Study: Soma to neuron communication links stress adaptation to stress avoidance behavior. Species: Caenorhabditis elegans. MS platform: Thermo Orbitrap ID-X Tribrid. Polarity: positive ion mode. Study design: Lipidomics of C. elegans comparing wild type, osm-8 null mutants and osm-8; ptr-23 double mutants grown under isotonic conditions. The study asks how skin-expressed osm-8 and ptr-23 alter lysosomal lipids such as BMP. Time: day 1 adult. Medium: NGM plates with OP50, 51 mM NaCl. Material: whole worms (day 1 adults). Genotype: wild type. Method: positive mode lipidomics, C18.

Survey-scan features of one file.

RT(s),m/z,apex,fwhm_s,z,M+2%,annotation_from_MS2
1098,634.6133,2.6e7,6,1,10,C41H79NO3 [M+H]+
1098,622.6134,1.1e7,6,1,9,
1098,697.6815,5.1e6,6,1,11,
1098,739.7286,4.8e6,6,1,12,
1098,1304.2406,4.0e6,6,1,52,C82H163N2O8+
1098,674.6056,3.7e6,8,1,11,
1101,740.6763,2.8e6,6,1,-,
1101,768.7073,2.6e6,6,1,-,
1102,684.6497,7.4e6,6,1,11,C42H85NO5 [M+H]+
1102,720.6134,6.8e6,8,1,-,C44H82NO6+
1102,842.7076,3.4e6,6,1,-,C49H96NO9+
1102,748.6448,3.1e6,8,1,12,
1110,682.5978,4.0e6,6,1,8,C41H76O6 [M+NH4]+
1114,694.5975,1.5e7,8,1,13,C42H76O6 [M+NH4]+
1114,814.6702,1.4e7,6,1,19,
1114,666.6393,1.1e7,6,1,11,C42H84NO4+
1114,648.6287,3.2e6,6,1,-,C42H82NO3+
1114,636.6288,3.1e6,6,1,-,
1116,722.6293,5.4e6,6,1,12,
1119,624.6288,3.2e6,6,1,-,C40H81NO3 [M+H]+
1125,666.6394,2.0e7,6,1,9,
1125,636.6288,1.6e7,6,1,10,C41H82NO3+
1125,648.6288,6.2e6,6,1,9,C42H81NO3 [M+H]+
1125,618.6182,2.6e6,6,1,-,C41H80NO2+
1128,698.6653,7.2e6,6,1,-,
1130,708.6133,1.6e7,8,1,11,C43H82NO6+
1130,736.6450,6.8e6,8,1,13,
1133,698.6445,7.0e6,6,1,13,
1133,726.6757,3.3e6,6,1,-,
1140,680.6548,4.0e6,6,1,-,C43H86NO4+
1140,734.6291,4.0e6,6,1,-,
1142,962.7230,9.7e6,6,1,25,TG 60:15; C63H92O6 [M+NH4]+
1143,722.6289,1.4e7,8,1,-,C44H80O6 [M+NH4]+
1143,780.6285,9.2e6,6,1,17,
1143,750.6605,4.6e6,8,1,13,
1145,638.6445,6.1e6,6,1,12,C41H83NO3 [M+H]+
1146,696.6134,7.6e6,6,1,11,TG 39:1; C42H78O6 [M+NH4]+
1146,724.6454,2.4e6,11,1,-,
1149,680.6548,1.3e7,6,1,9,C43H85NO4 [M+H]+
1149,662.6445,3.6e6,6,1,-,
1151,650.6446,3.1e6,8,1,-,C42H84NO3+
1152,712.6812,2.8e6,6,1,-,C44H89NO5 [M+H]+
1155,722.6291,9.2e6,8,1,12,TG 41:2; C44H80O6 [M+NH4]+
1155,750.6608,3.2e6,8,1,-,
1157,938.7228,3.8e6,8,1,24,TG 58:13; C61H92O6 [M+NH4]+
1158,748.6446,2.9e6,11,1,-,TG 43:3; C46H82O6 [M+NH4]+
1160,714.6391,1.5e7,8,1,13,C46H84NO4+
1160,742.6707,6.5e6,8,1,18,
1160,710.6291,4.3e6,9,1,10,TG 40:1; C43H80O6 [M+NH4]+
1161,964.7387,5.3e6,8,1,27,
1161,784.7177,3.8e6,6,1,-,
1163,694.6706,3.7e6,6,1,-,
1164,890.7804,2.8e6,11,1,-,
1166,900.7069,4.1e6,6,1,21,TG 55:11; C58H90O6 [M+NH4]+
1167,812.6549,1.4e8,6,1,18,
1167,840.6858,2.5e7,6,1,20,
1167,882.7330,7.4e6,6,1,23,
1167,795.6285,6.4e6,6,1,17,
1167,838.6700,5.1e6,6,1,-,
1167,817.6103,4.6e6,6,1,18,
1167,853.6810,4.4e6,6,1,16,
1170,964.7388,3.0e6,6,1,27,
1174,726.6969,2.7e6,6,1,-,C45H92NO5+
1175,888.7073,6.7e6,6,1,-,C57H94NO6+
1175,876.7074,3.3e6,11,1,-,C56H94NO6+
1175,904.7960,2.6e6,18,1,-,
1177,736.6448,1.3e7,8,1,-,
1177,914.7228,5.0e6,8,1,-,TG 56:11; C59H92O6 [M+NH4]+
1177,690.6394,4.9e6,8,1,12,C44H84NO4+
1177,764.6765,3.4e6,8,1,16,
1178,724.6450,7.5e6,9,1,15,TG 41:1; C44H82O6 [M+NH4]+
1178,726.6760,2.6e6,6,1,-,
1181,940.7388,1.3e7,6,1,26,TG 58:12; C61H94O6 [M+NH4]+
1181,676.6600,1.2e7,6,1,10,C44H86NO3+
1181,746.7385,7.2e6,6,1,16,
1181,704.6916,5.2e6,6,1,-,
1181,760.7538,3.6e6,6,1,-,
1181,968.7696,2.4e6,6,1,30,
1186,762.6602,8.0e6,8,1,-,TG 44:3; C47H84O6 [M+NH4]+
1186,902.7801,2.9e6,11,1,-,
1187,902.7224,2.4e7,6,1,22,C58H96NO6+
1187,966.7542,6.0e6,6,1,-,TG 60:13; C63H96O6 [M+NH4]+
1187,930.7535,3.3e6,8,1,24,
1187,864.7072,3.0e6,15,1,-,C55H94NO6+
1189,391.2842,4.7e6,285,-,-,
1190,890.7228,5.0e6,17,1,-,
1190,678.6392,4.3e6,8,1,11,
1190,788.6760,3.2e6,18,1,-,C49H90NO6+
1192,750.6600,2.1e7,8,1,14,
1192,778.6913,5.1e6,8,1,18,
1192,820.7388,3.2e6,8,1,-,C51H98NO6+
1195,916.7384,8.4e6,11,1,-,
1195,826.6917,3.8e6,8,1,-,TG 49:6; C52H88O6 [M+NH4]+
1195,890.7804,2.7e6,26,1,-,C55H104NO7+
1196,852.7072,6.2e6,12,1,-,TG 51:7; C54H90O6 [M+NH4]+
1196,918.8117,3.4e6,9,1,-,
1196,892.7961,2.6e6,20,-,-,
1198,928.7382,4.7e7,6,1,24,TG 57:11; C60H94O6 [M+NH4]+
1198,878.7229,1.1e7,9,1,-,
1198,956.7700,5.9e6,6,1,23,
1198,742.6708,4.4e6,9,1,-,C48H88NO4+
1198,666.6396,4.0e6,8,1,-,C42H84NO4+
1198,736.7179,2.8e6,6,1,-,
1199,738.6606,6.4e6,8,1,14,
1199,802.6917,6.0e6,15,1,-,TG 47:4; C50H88O6 [M+NH4]+
1201,764.6759,2.3e7,9,1,14,
1201,664.6602,5.3e6,9,1,9,
1201,734.7385,4.3e6,9,1,15,
1201,814.6917,3.8e6,20,-,-,TG 48:5; C51H88O6 [M+NH4]+
1201,834.7544,2.6e6,17,1,-,C52H100NO6+
1202,692.6548,3.0e7,6,1,-,C44H86NO4+
1202,762.7332,1.1e7,6,1,16,
1202,840.7072,1.0e7,9,1,-,C53H94NO6+
1202,720.6866,7.9e6,6,1,-,
1202,776.7488,5.6e6,6,1,-,
1202,675.6284,4.5e6,6,1,-,C44H83O4+
1204,906.8115,3.1e6,9,1,23,
1204,932.8272,2.6e6,14,1,-,
1205,942.7542,3.8e7,6,1,24,
1205,776.6759,1.5e7,6,1,-,C48H90NO6+
1205,866.7228,1.5e7,9,1,-,TG 52:7; C55H92O6 [M+NH4]+
1205,970.7851,4.2e6,6,1,27,C63H104NO6+
1207,904.7383,2.2e7,9,1,-,C58H98NO6+
1207,892.7383,1.2e7,15,1,-,TG 54:8; C57H94O6 [M+NH4]+
1207,916.7383,1.1e7,8,1,-,
1207,718.6707,3.2e6,11,1,-,
1207,968.7699,2.9e6,11,1,-,C63H102NO6+
1208,678.6755,2.5e7,6,1,12,C44H88NO3+
1208,748.7536,1.9e7,6,1,14,
1208,752.6758,1.3e7,9,1,14,
1208,762.7693,1.2e7,6,1,16,
1208,706.7072,8.0e6,6,1,-,
1208,661.6492,6.5e6,6,1,-,
1212,854.7226,1.8e7,9,-,-,TG 51:6; C54H92O6 [M+NH4]+
1212,828.7073,1.2e7,12,1,-,TG 49:5; C52H90O6 [M+NH4]+
1212,704.6913,5.4e6,8,1,-,C46H90NO3+
1212,788.7851,2.5e6,5,1,-,
1213,790.6914,3.3e7,6,1,-,TG 46:3; C49H88O6 [M+NH4]+
1213,930.7537,2.2e7,9,1,-,TG 57:10; C60H96O6 [M+NH4]+
1213,918.7538,2.0e7,9,1,-,
1213,860.7698,3.8e6,6,1,-,
1213,774.7694,3.7e6,6,1,-,
1215,880.7382,3.5e7,12,1,-,TG 53:7; C56H94O6 [M+NH4]+
1215,816.7072,1.6e7,12,1,-,TG 48:4; C51H90O6 [M+NH4]+
1215,740.6761,5.1e6,6,1,12,
1215,478.3890,3.6e6,79,-,-,C29H52NO4+
1216,944.7697,1.8e7,6,1,-,TG 58:10; C61H98O6 [M+NH4]+
1218,778.6915,3.1e7,8,1,-,TG 45:2; C48H88O6 [M+NH4]+
1218,842.7227,3.0e7,11,1,-,TG 50:5; C53H92O6 [M+NH4]+
1218,680.6548,1.5e7,8,1,13,C43H86NO4+
1218,750.7331,1.1e7,8,1,13,
1218,663.6285,6.8e6,6,1,12,
1218,708.6866,4.8e6,8,1,11,
1218,706.6707,3.3e6,8,1,-,C45H88NO4+
1219,804.7072,3.7e7,8,1,-,TG 47:3; C50H90O6 [M+NH4]+
1219,855.7261,1.2e7,6,-,-,
1219,848.7698,5.0e6,8,1,-,
1221,830.7230,2.3e7,14,1,-,TG 49:4; C52H92O6 [M+NH4]+
1221,956.7699,2.1e7,5,1,-,
1221,900.8010,2.6e6,17,1,-,C57H106NO6+
1222,906.7539,6.1e7,8,1,-,TG 55:8; C58H96O6 [M+NH4]+
1222,976.8324,2.7e6,8,1,-,
1224,694.6705,5.1e7,6,1,12,
1224,764.7488,2.8e7,6,1,14,
1224,766.6917,2.1e7,6,1,15,C47H92NO6+
1224,778.7645,1.7e7,6,1,16,
1224,677.6441,1.3e7,6,1,-,C44H85O4+
1224,722.7024,1.2e7,6,1,13,
1224,836.7698,3.4e6,8,1,15,
1224,735.6973,2.7e6,8,-,-,
1225,868.7382,7.2e7,8,1,-,
1225,792.7072,4.1e7,9,1,14,
1225,862.7856,5.8e6,18,1,-,C54H104NO6+
1227,920.7694,5.2e7,6,1,-,C59H102NO6+
1227,856.7384,2.5e7,17,1,-,C54H98NO6+
1227,932.7694,1.8e7,11,1,-,TG 57:9; C60H98O6 [M+NH4]+
1227,720.6864,8.5e6,8,1,-,C46H90NO4+
1227,762.7694,6.9e6,6,1,14,
1227,692.6913,6.0e6,8,1,12,C45H90NO3+
1227,938.8165,4.9e6,8,1,-,
1227,790.7646,3.6e6,6,1,-,
1227,990.8482,2.7e6,11,1,-,
1227,926.8162,2.5e6,20,1,-,
1227,804.7796,2.4e6,6,-,-,
1228,874.7854,4.9e6,6,1,-,
1230,882.7538,7.5e7,8,1,-,
1230,780.7072,3.8e7,6,1,14,TG 45:1; C48H90O6 [M+NH4]+
1230,946.7855,1.3e7,6,1,-,
1230,958.7854,6.9e6,9,1,-,TG 59:10; C62H100O6 [M+NH4]+
1230,850.7855,6.9e6,8,1,-,
1230,952.8327,6.1e6,11,1,-,
1231,706.7070,6.2e6,6,-,-,C46H92NO3+
1231,776.7852,5.9e6,11,1,15,
1231,966.8478,5.5e6,18,1,-,
1231,790.8009,4.4e6,6,1,-,
1233,818.7228,6.4e7,12,1,-,
1233,894.7537,5.7e7,6,1,-,
1233,844.7383,5.2e7,11,1,-,TG 50:4; C53H94O6 [M+NH4]+
1233,888.8010,8.4e6,12,1,-,
1233,940.8323,4.9e6,17,1,-,
